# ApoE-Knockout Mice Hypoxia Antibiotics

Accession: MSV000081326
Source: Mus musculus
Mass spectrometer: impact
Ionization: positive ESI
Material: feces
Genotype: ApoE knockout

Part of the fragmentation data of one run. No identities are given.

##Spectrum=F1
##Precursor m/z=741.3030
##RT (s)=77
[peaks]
100.077,67 144.103,38 167.033,39 179.034,27
197.043,31 229.119,37 274.091,100 306.166,26
399.183,33 534.275,36
$$$$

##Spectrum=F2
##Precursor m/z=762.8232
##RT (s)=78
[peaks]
121.029,18 138.054,18 186.077,24 196.062,23
197.044,28 274.091,100 292.100,20 442.222,16
460.237,18 577.319,33
$$$$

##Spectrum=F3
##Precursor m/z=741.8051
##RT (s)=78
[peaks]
100.075,22 167.034,31 197.044,27 274.091,100
275.095,30 292.104,31 306.167,24 316.152,27
534.274,35 535.281,24
$$$$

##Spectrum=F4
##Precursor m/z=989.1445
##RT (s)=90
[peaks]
106.065,16 160.043,13 174.057,14 175.086,24
279.117,15 307.110,47 308.114,11 324.137,100
325.138,26 368.127,26
$$$$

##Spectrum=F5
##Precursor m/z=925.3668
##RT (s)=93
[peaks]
175.086,17 204.087,28 274.091,46 292.104,22
307.109,40 324.137,100 325.141,18 368.125,33
534.276,50 535.277,22
$$$$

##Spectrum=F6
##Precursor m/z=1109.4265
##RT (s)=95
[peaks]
204.086,31 209.090,18 274.091,28 307.112,24
324.136,100 325.138,23 368.126,50 369.130,17
495.182,18 534.277,57
$$$$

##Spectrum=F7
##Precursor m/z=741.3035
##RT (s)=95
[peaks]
167.034,26 189.087,16 197.044,27 201.123,20
204.086,18 229.118,17 274.091,100 292.102,21
306.166,17 534.275,35
$$$$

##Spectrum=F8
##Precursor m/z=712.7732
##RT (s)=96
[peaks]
179.033,64 186.073,60 197.044,52 204.086,53
219.133,42 256.081,45 274.092,100 316.101,93
435.207,50 436.214,47
$$$$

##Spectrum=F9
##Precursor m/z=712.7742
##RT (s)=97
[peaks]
126.055,29 167.034,31 179.033,56 186.078,37
197.046,34 201.123,34 204.085,52 274.091,100
316.103,50 435.206,26
$$$$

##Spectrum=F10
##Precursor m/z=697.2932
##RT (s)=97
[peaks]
121.028,21 167.034,36 186.077,21 197.045,33
204.086,34 256.080,21 274.091,100 275.094,19
292.102,27 446.259,19
$$$$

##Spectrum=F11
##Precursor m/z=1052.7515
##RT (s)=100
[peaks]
126.055,14 167.035,22 179.033,15 186.077,24
197.043,16 204.086,53 274.092,100 275.095,18
292.102,40 366.138,15
$$$$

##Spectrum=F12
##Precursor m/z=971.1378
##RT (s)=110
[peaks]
106.065,23 160.043,13 174.055,15 192.048,21
211.071,5 350.117,36 351.117,5 622.028,100
623.032,14 624.034,3
$$$$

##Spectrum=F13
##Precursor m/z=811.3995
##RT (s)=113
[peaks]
121.028,16 126.055,32 167.035,21 186.076,42
197.044,21 204.087,62 215.138,27 274.091,100
292.103,25 751.432,38
$$$$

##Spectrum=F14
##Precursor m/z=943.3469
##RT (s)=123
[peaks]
160.043,100 161.046,6 191.081,11 337.252,6
350.116,40 351.119,6 462.267,23 463.270,6
480.277,9 498.287,7
$$$$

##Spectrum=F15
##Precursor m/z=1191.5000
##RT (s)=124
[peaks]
337.252,13 462.267,100 463.269,29 480.277,73
481.280,22 498.287,57 499.290,15 516.298,13
1013.577,12 1031.588,12
$$$$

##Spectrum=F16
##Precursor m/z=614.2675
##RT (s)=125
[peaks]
126.021,10 208.064,10 227.143,10 319.241,12
337.251,48 338.255,13 462.266,100 463.268,32
464.265,8 480.276,18
$$$$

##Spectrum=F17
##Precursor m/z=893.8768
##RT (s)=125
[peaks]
126.022,5 319.242,5 337.250,22 338.256,7
462.266,100 463.269,25 464.264,10 480.276,38
481.280,15 498.286,16
$$$$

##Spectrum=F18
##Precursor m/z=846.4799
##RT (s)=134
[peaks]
267.173,9 319.242,6 331.190,8 337.251,24
462.266,100 463.269,24 464.269,8 480.276,25
481.278,7 498.288,8
$$$$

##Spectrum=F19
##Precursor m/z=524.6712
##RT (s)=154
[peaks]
106.065,52 114.036,35 160.043,100 173.071,16
191.082,12 201.065,27 213.065,11 217.064,10
259.070,22 333.090,42
$$$$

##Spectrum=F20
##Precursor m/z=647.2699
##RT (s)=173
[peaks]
190.086,9 255.112,11 299.139,100 300.141,17
301.119,9 327.133,7 331.126,8 441.163,14
443.178,14 647.270,27
$$$$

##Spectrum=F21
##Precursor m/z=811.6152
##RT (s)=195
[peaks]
104.107,19 184.074,63 185.076,4 311.256,2
318.299,1 476.312,8 477.316,2 494.324,100
495.326,26 496.329,5
$$$$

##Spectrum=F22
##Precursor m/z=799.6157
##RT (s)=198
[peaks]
104.106,33 165.089,2 184.073,76 185.075,3
258.108,4 318.302,3 464.311,13 482.323,100
483.325,24 484.329,6
$$$$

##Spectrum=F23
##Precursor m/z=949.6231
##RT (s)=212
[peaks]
104.107,14 184.073,33 185.076,2 258.110,1
313.275,1 478.328,5 479.331,1 496.339,100
497.342,23 498.343,5
$$$$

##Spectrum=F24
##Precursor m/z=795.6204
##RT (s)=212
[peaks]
104.106,31 184.073,86 185.075,4 258.110,3
313.272,3 478.328,10 479.329,4 496.339,100
497.342,29 498.343,5
$$$$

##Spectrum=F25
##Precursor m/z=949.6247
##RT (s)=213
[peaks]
104.107,12 184.074,28 185.076,2 478.327,5
479.333,1 496.339,100 497.342,22 498.344,4
$$$$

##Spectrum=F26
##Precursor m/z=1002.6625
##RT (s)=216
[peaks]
104.107,36 184.073,30 459.248,21 478.329,7
496.339,100 497.342,28 518.320,73 519.324,20
991.672,15 992.673,7
$$$$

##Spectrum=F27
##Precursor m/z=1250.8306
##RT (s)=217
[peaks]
104.107,31 184.074,27 459.248,15 496.340,100
497.342,28 518.322,55 519.325,17 991.670,26
992.673,15 1013.653,17
$$$$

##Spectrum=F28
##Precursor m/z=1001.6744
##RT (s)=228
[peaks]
104.107,22 184.072,37 185.077,2 480.343,41
481.350,12 482.356,7 504.344,5 522.355,100
523.357,27 524.357,7
$$$$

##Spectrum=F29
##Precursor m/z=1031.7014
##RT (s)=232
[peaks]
104.107,37 184.074,64 492.341,6 510.355,92
511.359,27 522.354,100 523.357,35 524.362,9
544.337,11 1031.700,25
$$$$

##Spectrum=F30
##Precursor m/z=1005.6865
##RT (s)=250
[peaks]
104.107,8 184.073,100 185.078,7 341.302,3
482.325,3 506.360,6 524.370,86 525.372,23
526.375,5 546.351,2
$$$$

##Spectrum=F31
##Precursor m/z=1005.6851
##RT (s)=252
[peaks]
104.107,11 184.074,78 185.077,4 341.305,2
482.320,2 506.360,5 507.365,2 524.371,100
525.373,25 526.374,5
$$$$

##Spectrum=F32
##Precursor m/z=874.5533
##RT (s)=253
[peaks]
155.011,9 310.310,8 341.304,100 342.309,28
343.306,8 421.270,9 464.312,23 482.322,42
483.328,13 524.378,6
$$$$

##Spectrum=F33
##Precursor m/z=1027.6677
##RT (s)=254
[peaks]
104.107,28 184.073,6 341.299,3 487.276,32
488.281,12 524.366,11 525.375,6 546.353,100
547.356,31 548.356,9
$$$$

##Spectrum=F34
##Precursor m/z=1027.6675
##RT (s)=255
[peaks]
104.107,22 184.073,9 487.277,31 488.281,7
489.279,3 524.369,9 525.375,3 546.352,100
547.355,24 548.360,6
$$$$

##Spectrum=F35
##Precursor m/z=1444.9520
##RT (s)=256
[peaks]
104.106,4 341.304,19 342.307,5 464.313,18
465.318,6 482.324,100 483.326,19 484.325,4
524.367,6 546.352,7
$$$$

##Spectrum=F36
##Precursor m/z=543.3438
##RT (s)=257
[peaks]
86.097,2 104.106,32 146.981,20 176.992,2
341.305,22 342.306,2 443.257,4 487.278,100
488.282,11 506.357,2
$$$$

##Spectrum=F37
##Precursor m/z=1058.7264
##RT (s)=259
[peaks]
104.106,31 184.073,34 487.277,25 488.278,8
524.370,100 525.373,33 546.350,68 547.354,26
1047.732,15 1048.741,9
$$$$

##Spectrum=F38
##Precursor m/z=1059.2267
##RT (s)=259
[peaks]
104.107,32 184.074,34 487.277,25 506.355,9
524.370,100 525.374,35 546.352,64 547.357,28
1047.731,14 1048.733,10
$$$$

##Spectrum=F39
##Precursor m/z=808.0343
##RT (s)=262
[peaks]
86.092,8 104.107,30 146.980,9 184.073,100
185.076,9 487.281,65 488.286,16 504.336,9
546.349,60 547.352,25
$$$$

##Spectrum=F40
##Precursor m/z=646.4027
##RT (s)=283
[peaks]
138.056,9 181.013,10 184.073,23 199.020,15
469.288,11 469.365,100 470.369,38 471.378,7
644.009,8 646.397,9
$$$$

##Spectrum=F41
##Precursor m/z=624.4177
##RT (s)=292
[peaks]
165.091,48 166.094,5 393.971,4 413.975,5
455.986,4 475.993,5 477.990,5 540.006,12
558.017,6 622.029,100
$$$$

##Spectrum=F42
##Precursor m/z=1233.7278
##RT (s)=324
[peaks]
126.055,10 138.054,6 144.069,8 186.076,41
204.087,84 205.093,11 366.139,100 367.145,17
526.467,6 544.495,7
$$$$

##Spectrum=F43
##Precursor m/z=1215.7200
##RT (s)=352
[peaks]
98.061,9 186.076,48 187.078,16 204.087,85
205.093,16 264.262,7 366.139,100 367.141,36
509.479,8 1034.537,8
$$$$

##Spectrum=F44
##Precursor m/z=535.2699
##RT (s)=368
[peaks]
224.237,7 236.238,19 262.253,5 264.269,11
265.275,6 462.241,7 464.287,6 476.256,5
507.271,5 535.269,100
$$$$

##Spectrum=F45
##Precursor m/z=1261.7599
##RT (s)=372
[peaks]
126.056,4 138.056,5 144.067,6 168.066,5
186.077,31 204.087,63 205.089,6 366.140,100
367.141,20 572.524,8
$$$$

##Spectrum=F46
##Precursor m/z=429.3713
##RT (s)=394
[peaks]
95.087,13 120.079,13 137.097,10 149.096,16
163.111,24 165.091,100 177.092,41 191.106,24
205.120,23 219.140,11
$$$$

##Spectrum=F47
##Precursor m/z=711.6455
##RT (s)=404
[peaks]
135.115,3 163.148,3 165.094,5 184.073,39
185.079,18 186.079,8 266.276,4 367.316,100
368.322,39 369.319,6
$$$$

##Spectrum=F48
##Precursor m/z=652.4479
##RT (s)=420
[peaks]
165.087,6 184.073,14 218.154,100 219.103,5
219.155,11 282.276,5 284.293,5 435.300,96
436.304,31 437.311,6
$$$$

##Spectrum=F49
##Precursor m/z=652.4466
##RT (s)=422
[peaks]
178.126,8 184.072,18 218.154,100 219.157,21
254.287,8 264.263,10 284.289,14 435.300,89
436.305,21 634.651,11
$$$$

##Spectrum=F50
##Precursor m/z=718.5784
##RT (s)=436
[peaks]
184.073,100 185.080,11 264.266,15 282.276,16
283.285,7 300.290,22 318.303,10 538.519,42
539.515,17 556.522,13
$$$$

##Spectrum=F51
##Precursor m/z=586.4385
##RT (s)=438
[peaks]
306.125,17 362.183,22 418.251,43 419.252,17
474.312,100 475.311,27 530.375,27 531.382,26
558.002,10 586.441,17
$$$$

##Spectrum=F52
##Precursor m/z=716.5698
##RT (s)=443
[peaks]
184.074,93 252.268,25 253.268,13 264.267,100
265.272,31 282.279,13 518.488,18 520.506,12
536.505,13 537.514,11
$$$$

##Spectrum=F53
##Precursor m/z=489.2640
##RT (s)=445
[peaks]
165.095,10 184.072,8 207.100,7 236.230,9
433.225,13 461.270,11 474.241,14 486.366,8
487.291,9 489.266,100
$$$$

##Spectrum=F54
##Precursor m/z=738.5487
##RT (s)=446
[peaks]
98.104,6 118.096,8 146.983,15 184.074,46
185.077,16 313.275,7 509.970,7 599.511,9
600.507,8 738.547,100
$$$$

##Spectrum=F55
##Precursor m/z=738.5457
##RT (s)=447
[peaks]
146.981,5 164.992,8 184.074,28 185.043,5
185.077,7 186.074,10 576.504,7 599.500,9
681.436,8 738.548,100
$$$$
